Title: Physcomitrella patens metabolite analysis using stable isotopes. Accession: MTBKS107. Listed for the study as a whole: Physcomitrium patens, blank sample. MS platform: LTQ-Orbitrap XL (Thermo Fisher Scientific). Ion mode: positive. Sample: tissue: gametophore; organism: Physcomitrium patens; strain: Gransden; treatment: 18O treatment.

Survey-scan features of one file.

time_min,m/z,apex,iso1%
21.12,188.622,1.8e4,-
21.12,130.086,1.7e4,-
21.12,188.615,1.7e4,-
21.12,287.727,1.6e4,-
21.12,578.553,1.6e4,-
21.12,188.642,1.6e4,-
21.15,859.684,1.5e5,51
21.15,288.242,1.1e5,-
21.15,564.359,6.7e4,25
21.15,288.250,4.6e4,-
21.15,288.221,4.3e4,-
21.15,132.102,2.5e4,-
21.15,578.537,2.3e4,-
21.15,188.628,2.0e4,-
21.15,188.632,1.9e4,-
21.15,197.715,1.9e4,-
21.15,188.618,1.9e4,-
21.15,188.620,1.9e4,-
21.15,188.636,1.8e4,-
21.15,188.640,1.8e4,-
21.15,188.624,1.8e4,-
21.15,188.646,1.7e4,-
21.15,188.606,1.7e4,-
21.15,578.647,1.7e4,-
21.15,578.619,1.6e4,-
21.18,129.127,1.4e5,6
21.18,392.218,3.9e4,-
21.18,287.303,3.0e4,38
21.18,797.324,2.0e4,41
21.18,287.279,1.9e4,29
21.22,339.174,3.9e4,-
21.22,147.138,2.5e4,-
21.22,287.186,2.4e4,-
21.25,288.231,7.1e4,-
21.29,227.983,8.0e4,-
21.29,112.018,3.4e4,-
21.29,184.961,1.7e4,-
21.33,468.161,1.1e5,21
21.33,199.988,8.6e4,-
21.33,344.254,4.0e4,-
21.33,306.999,1.7e4,-
21.37,476.166,2.9e4,-
21.37,436.342,2.8e4,29
21.41,317.123,1.2e5,15
21.41,357.215,9.9e4,28
21.41,119.107,6.0e4,-
21.41,713.422,5.7e4,31
21.41,536.343,4.8e4,22
21.41,195.102,2.1e4,-
21.41,380.191,1.6e4,-
21.45,362.207,6.6e4,18
21.45,210.149,5.2e4,-
21.45,526.809,4.5e4,52
21.45,299.113,4.1e4,-
21.45,335.134,3.9e4,-
21.45,193.122,3.3e4,-
21.45,357.116,3.1e4,-
21.45,1052.610,2.5e4,-
21.49,211.541,1.3e5,14
21.49,490.228,1.3e5,19
21.49,694.255,8.8e4,32
21.49,252.087,8.1e4,11
21.49,394.197,5.2e4,17
21.49,378.202,5.0e4,21
21.49,189.127,4.9e4,-
21.49,455.191,3.1e4,22
21.49,583.187,2.1e4,-
21.49,494.237,2.0e4,-
21.52,350.207,1.4e5,18
21.52,438.048,1.3e5,16
21.52,102.091,1.2e5,-
21.52,365.084,8.3e4,15
21.52,231.050,8.3e4,7
21.52,367.060,7.2e4,19
21.52,362.076,6.6e4,36
21.52,738.109,5.8e4,-
21.52,437.040,5.7e4,-
21.52,739.117,5.3e4,36
21.52,707.179,4.2e4,39
21.52,203.553,4.0e4,20
21.52,413.066,3.8e4,22
21.52,541.110,3.8e4,63
21.52,397.022,3.5e4,-
21.52,396.014,3.3e4,-
21.52,443.082,3.2e4,-
21.52,1080.204,2.9e4,105
21.52,533.124,2.9e4,-
21.52,1051.251,2.8e4,-
21.52,387.067,2.3e4,-
21.52,644.067,2.2e4,-
21.52,135.102,2.0e4,-
21.52,213.039,1.8e4,-
21.52,220.528,1.6e4,-
21.55,220.082,1.0e5,6
21.55,461.093,1.0e5,-
21.55,219.528,8.5e4,18
21.55,249.061,7.4e4,9
21.55,1027.293,7.1e4,-
21.55,1044.320,7.0e4,46
21.55,370.062,6.7e4,33
21.55,203.070,6.5e4,-
21.55,185.060,6.1e4,-
21.55,933.251,4.7e4,-
21.55,189.039,4.4e4,-
21.55,127.039,4.4e4,-
21.55,381.058,4.2e4,13
21.55,555.135,4.1e4,-
21.55,709.156,4.1e4,33
21.55,608.385,4.0e4,29
21.55,360.144,3.7e4,-
21.55,360.113,3.4e4,-
21.55,290.087,3.3e4,-
21.55,478.067,2.6e4,23
21.55,342.999,2.3e4,-
21.55,667.187,2.2e4,-
21.55,537.124,2.2e4,-
21.55,199.014,2.2e4,-
21.55,404.155,2.0e4,-
21.55,354.087,1.9e4,-
21.55,374.145,1.7e4,-
21.55,442.019,1.6e4,-
21.59,388.160,6.4e4,19
21.62,738.280,2.3e4,-
21.66,354.165,1.1e5,14
21.66,431.676,7.4e4,43
21.66,432.678,5.9e4,42
21.66,433.680,4.4e4,42
21.66,288.144,2.2e4,-
21.66,434.682,2.2e4,38
21.66,251.065,1.8e4,-
21.74,210.149,4.7e4,-
21.74,193.122,2.5e4,-
21.74,378.649,2.4e4,41
21.74,258.243,1.8e4,-
21.79,217.143,2.1e4,-
21.79,294.218,1.8e4,-
21.83,364.223,1.1e5,18
21.83,219.170,4.7e4,-
21.83,171.121,1.9e4,-
21.87,436.342,3.7e4,35
21.87,167.013,3.4e4,-
21.87,141.959,3.0e4,-
21.87,418.244,2.7e4,20
21.87,516.221,1.7e4,-
21.91,652.411,2.5e4,-
21.95,276.144,1.5e5,10
21.95,621.256,3.6e4,34
21.95,220.082,2.5e4,-
21.95,625.264,2.3e4,31
21.99,391.160,6.9e4,15
21.99,302.269,5.3e4,15
21.99,373.150,2.0e4,-
21.99,379.184,1.7e4,-
22.03,428.213,2.1e4,-
22.08,102.091,1.1e5,-
22.08,147.138,4.0e4,-
22.08,406.317,3.0e4,-
22.08,651.266,2.6e4,45
22.08,380.181,1.9e4,-
22.08,149.142,1.9e4,-
22.12,158.003,1.5e5,-
22.12,262.129,1.1e5,10
22.12,206.066,6.7e4,-
22.16,288.291,1.2e5,19
22.16,290.295,3.9e4,13
22.16,799.331,1.9e4,33
22.20,384.188,2.2e4,-
22.24,359.172,1.4e5,16
22.24,231.051,1.1e5,7
22.24,440.251,9.5e4,17
22.24,791.383,9.4e4,33
22.24,789.379,8.1e4,35
22.24,361.176,7.3e4,16
22.24,417.175,6.5e4,15
22.24,449.112,5.5e4,-
22.24,374.146,3.9e4,18
22.24,217.074,3.4e4,15
22.24,419.179,3.2e4,16
22.24,451.117,2.7e4,-
22.24,426.235,2.6e4,-
22.24,341.161,2.3e4,-
22.24,418.245,2.2e4,29
22.24,127.039,1.7e4,-
22.24,419.151,1.6e4,-
22.24,433.149,1.6e4,-
22.28,158.962,1.5e5,-
22.28,232.980,1.1e5,4
22.28,448.104,7.2e4,-
22.28,450.109,3.3e4,-
22.37,635.272,2.9e4,38
22.37,302.269,2.1e4,-
22.41,366.176,4.6e4,-
22.45,438.198,2.4e4,23
22.45,145.122,2.0e4,-
22.45,204.027,1.7e4,-
22.45,403.160,1.6e4,-
22.53,249.060,1.8e4,-
22.57,181.122,1.0e5,11
22.57,199.988,8.9e4,-
22.57,227.983,8.3e4,5
22.57,111.020,7.7e4,-
22.57,183.127,6.1e4,-
22.57,112.018,2.7e4,-
22.57,445.170,2.0e4,-
22.65,360.244,4.3e4,-
22.65,130.050,1.6e4,-
22.68,408.213,8.3e4,16
22.68,349.149,8.2e4,13
22.68,404.155,5.9e4,13
22.68,719.449,4.7e4,-
22.68,361.240,3.0e4,-
22.68,312.142,2.6e4,-
22.68,331.139,1.8e4,-
22.68,363.235,1.6e4,-
22.71,102.092,1.2e5,-
22.71,392.218,1.2e5,18
22.71,360.215,5.5e4,28
22.71,360.210,3.5e4,-
22.71,286.274,3.0e4,28
22.71,360.248,2.8e4,-
22.71,360.252,2.6e4,-
22.71,360.273,2.5e4,-
22.71,360.204,2.2e4,23
22.71,360.186,1.7e4,-
22.74,360.220,7.1e4,-
22.74,145.122,5.0e4,-
22.78,411.205,1.2e5,19
22.78,415.157,5.4e4,13
22.78,288.290,5.2e4,-
22.78,375.165,4.4e4,21
22.78,635.271,2.2e4,-
22.78,447.095,1.8e4,-
22.85,404.182,1.9e4,-
22.85,412.181,1.6e4,-
22.89,492.317,3.7e4,24
22.93,171.149,1.4e5,-
22.93,376.223,9.9e4,19
22.93,430.171,1.7e4,-
22.97,110.020,7.3e4,-
22.97,321.217,2.5e4,-
22.97,651.266,2.5e4,41
22.97,173.099,2.1e4,-
23.00,438.233,1.5e5,17
23.00,145.122,7.3e4,-
23.00,415.158,6.6e4,-
23.00,424.218,5.8e4,-
23.00,375.165,5.5e4,14
23.00,357.154,3.4e4,-
23.00,447.095,2.2e4,-
23.00,446.087,1.6e4,-
23.04,761.351,8.8e4,34
23.04,765.359,3.3e4,35
23.04,1122.062,1.6e4,40
23.08,182.190,7.1e4,-
23.08,1121.662,3.2e4,23
23.08,1397.075,2.7e4,130
23.08,938.374,2.4e4,92
23.08,541.265,2.1e4,34
23.08,189.127,2.1e4,-
23.08,207.138,2.0e4,-
23.08,1122.260,1.9e4,-
23.08,225.149,1.9e4,-
23.08,1396.824,1.8e4,238
23.11,1393.076,1.2e5,160
23.11,354.176,8.1e4,17
23.11,1392.825,7.7e4,262
23.11,1126.047,3.4e4,37
23.11,1126.648,2.8e4,-
23.11,1125.846,2.8e4,55
23.11,1194.098,2.3e4,-
23.11,1125.444,2.3e4,106
23.11,1121.861,2.1e4,78
23.11,1193.898,2.1e4,52
23.11,1125.645,1.8e4,-
23.15,102.091,1.4e5,-
23.15,397.195,1.1e5,19
23.15,1392.576,2.4e4,-
23.15,412.218,2.2e4,-
23.15,1112.061,2.2e4,33
23.18,377.181,7.5e4,17
23.18,249.061,4.4e4,-
23.18,1103.855,3.5e4,65
23.18,1104.656,3.5e4,24
23.18,1104.456,2.8e4,-
23.18,356.180,2.8e4,-
23.18,1111.861,2.6e4,-
23.18,1454.321,2.2e4,267
23.18,231.050,2.0e4,-
23.22,492.317,1.4e5,25
23.22,1100.856,1.3e5,38
23.22,1100.656,1.0e5,62
23.22,1101.457,9.0e4,21
23.22,1101.257,8.6e4,30
23.22,1100.455,5.7e4,-
23.22,1104.256,4.1e4,22
23.22,1104.055,3.9e4,39
23.22,1111.661,2.8e4,57
23.22,1100.255,2.7e4,-
23.22,1111.461,2.6e4,-
23.22,1103.654,2.6e4,-
23.22,1111.260,2.3e4,101
23.22,1100.055,1.7e4,-
23.26,1101.056,1.1e5,37
23.26,404.182,2.1e4,-
23.30,576.301,1.9e4,-
23.34,149.045,7.4e4,-
23.38,457.207,3.3e4,-
23.38,318.139,2.9e4,-
23.38,374.207,2.0e4,-
23.43,434.196,1.0e5,-
23.43,651.266,4.3e4,32
23.43,655.275,1.7e4,-
23.47,231.050,8.6e4,-
23.47,319.139,6.3e4,24
23.47,440.213,5.0e4,18
23.47,405.176,3.8e4,13
23.47,301.128,3.2e4,-
23.47,303.132,1.9e4,-
23.51,323.206,5.7e4,-
23.51,321.143,3.7e4,16
23.51,267.144,2.8e4,-
23.51,127.039,2.6e4,-
23.56,172.133,1.4e5,-
23.60,171.149,1.4e5,-
23.60,225.149,7.3e4,-
23.60,494.237,3.7e4,-
23.60,455.191,3.0e4,-
23.60,477.210,2.4e4,-
23.60,179.143,2.2e4,-
23.60,227.153,2.0e4,-
23.64,217.191,5.9e4,8
23.64,404.155,2.9e4,-
23.68,409.207,4.4e4,18
23.68,426.233,4.2e4,18
23.68,411.211,2.5e4,-
23.68,428.238,2.2e4,23
23.72,149.045,7.9e4,-
23.72,391.196,4.5e4,18
23.72,393.200,2.5e4,14
23.75,778.219,6.1e4,32
23.75,374.145,3.9e4,-
23.75,436.171,2.4e4,-
23.79,452.213,2.7e4,-
23.83,654.302,5.5e4,-
23.83,658.310,2.0e4,33
23.83,304.139,1.7e4,-
23.87,251.185,3.5e4,10
23.87,395.191,2.3e4,-
23.91,1118.062,1.2e5,67
23.91,1118.462,1.1e5,29
23.91,1118.663,1.1e5,18
23.91,1118.863,9.8e4,21
23.91,1117.861,7.9e4,-
23.91,1117.661,4.1e4,-
23.95,1118.262,1.3e5,44
23.95,149.045,7.5e4,-
23.95,652.298,4.8e4,33
23.95,656.306,3.7e4,35
23.95,680.329,1.9e4,36
23.95,655.305,1.8e4,-
23.98,102.091,1.4e5,-
23.98,377.174,1.3e5,17
23.98,335.113,3.6e4,-
23.98,366.176,2.8e4,-
23.98,600.343,1.9e4,-
24.02,231.050,1.8e4,-
24.06,113.132,1.9e4,-
24.06,341.244,1.8e4,-
24.10,171.149,1.5e5,-
24.14,1114.262,3.2e4,-
24.14,850.277,1.9e4,-
24.14,651.266,1.8e4,-
24.14,653.270,1.6e4,38
24.18,1114.462,9.0e4,-
24.18,1100.856,1.7e4,-
24.31,454.196,1.0e5,23
24.31,458.204,6.7e4,17
24.36,186.956,1.5e5,3
24.36,102.092,1.3e5,-
24.40,202.144,5.4e4,-
24.40,141.959,3.2e4,-
24.40,436.342,3.1e4,-
24.44,182.985,7.5e4,4
24.44,736.209,4.6e4,32
24.44,304.175,3.9e4,12
24.44,167.013,3.5e4,-
24.48,461.238,2.6e4,-
24.48,478.265,2.1e4,-
24.65,102.091,1.3e5,-
24.65,428.228,3.2e4,21
24.65,561.302,2.0e4,32
24.65,197.117,1.7e4,-
24.69,319.141,8.1e4,33
24.69,318.139,6.9e4,31
24.69,320.143,4.1e4,37
24.69,321.146,3.7e4,25
24.72,575.096,9.7e4,31
24.76,654.302,6.2e4,39
24.76,309.108,6.1e4,13
24.76,652.298,5.3e4,37
